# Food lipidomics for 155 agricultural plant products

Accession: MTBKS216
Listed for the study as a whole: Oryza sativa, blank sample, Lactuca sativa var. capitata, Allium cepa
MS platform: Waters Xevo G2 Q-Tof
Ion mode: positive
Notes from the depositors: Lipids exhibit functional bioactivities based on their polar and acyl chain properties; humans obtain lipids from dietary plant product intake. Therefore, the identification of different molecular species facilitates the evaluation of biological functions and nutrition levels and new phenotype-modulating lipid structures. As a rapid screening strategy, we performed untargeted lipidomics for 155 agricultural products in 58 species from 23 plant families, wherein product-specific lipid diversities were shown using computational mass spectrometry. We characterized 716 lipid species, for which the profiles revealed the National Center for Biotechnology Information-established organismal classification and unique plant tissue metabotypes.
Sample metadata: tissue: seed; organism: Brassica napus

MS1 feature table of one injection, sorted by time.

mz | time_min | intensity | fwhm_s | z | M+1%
924.7768 | 7.53 | 5.0e2 | 10 | - | -
199.1698 | 7.53 | 4.6e2 | 6 | - | -
1047.8566 | 7.56 | 1.6e3 | 10 | - | -
983.2877 | 7.56 | 1.2e3 | 7 | - | -
449.3476 | 7.56 | 1.1e3 | 11 | - | -
1029.8987 | 7.56 | 8.9e2 | 11 | - | -
1065.8714 | 7.56 | 8.3e2 | 11 | - | -
979.8447 | 7.56 | 3.6e2 | 11 | - | -
1063.8514 | 7.58 | 2.0e3 | 8 | - | -
399.3463 | 7.58 | 1.5e3 | 20 | - | -
956.7965 | 7.58 | 1.3e3 | 14 | - | -
371.3093 | 7.58 | 1.2e3 | 11 | - | -
994.8024 | 7.58 | 9.4e2 | 10 | - | -
791.6991 | 7.58 | 9.2e2 | 9 | - | -
1035.8322 | 7.58 | 8.6e2 | 12 | - | -
1048.8862 | 7.58 | 8.1e2 | 8 | - | -
1005.8456 | 7.58 | 6.7e2 | 39 | - | -
1099.9124 | 7.58 | 6.1e2 | 16 | - | -
1085.8953 | 7.58 | 3.4e2 | 12 | - | -
111.0890 | 7.58 | 3.3e2 | 28 | - | -
228.1962 | 7.61 | 1.5e3 | 27 | - | -
1003.8577 | 7.61 | 1.3e3 | 13 | - | -
921.8395 | 7.61 | 1.3e3 | 12 | - | -
790.6890 | 7.61 | 9.7e2 | 14 | - | -
902.7863 | 7.61 | 9.1e2 | 12 | - | -
1004.8735 | 7.61 | 7.9e2 | 26 | - | -
707.5995 | 7.61 | 5.6e2 | 11 | - | -
418.2430 | 7.61 | 5.5e2 | 19 | - | -
1002.8688 | 7.64 | 1.8e3 | 9 | - | -
921.8172 | 7.64 | 1.6e3 | 11 | - | -
1004.8509 | 7.64 | 1.5e3 | 13 | 1 | 71
1020.8783 | 7.64 | 1.3e3 | 9 | - | -
1035.8145 | 7.64 | 1.0e3 | 9 | - | -
114.0914 | 7.64 | 8.4e2 | 12 | - | -
1034.8776 | 7.64 | 8.2e2 | 12 | - | -
964.8528 | 7.64 | 7.2e2 | 13 | - | -
1074.9390 | 7.64 | 5.9e2 | 9 | - | -
1081.9044 | 7.66 | 9.0e2 | 4 | - | -
1072.9068 | 7.66 | 7.4e2 | 23 | - | -
517.2993 | 7.66 | 5.9e2 | 7 | - | -
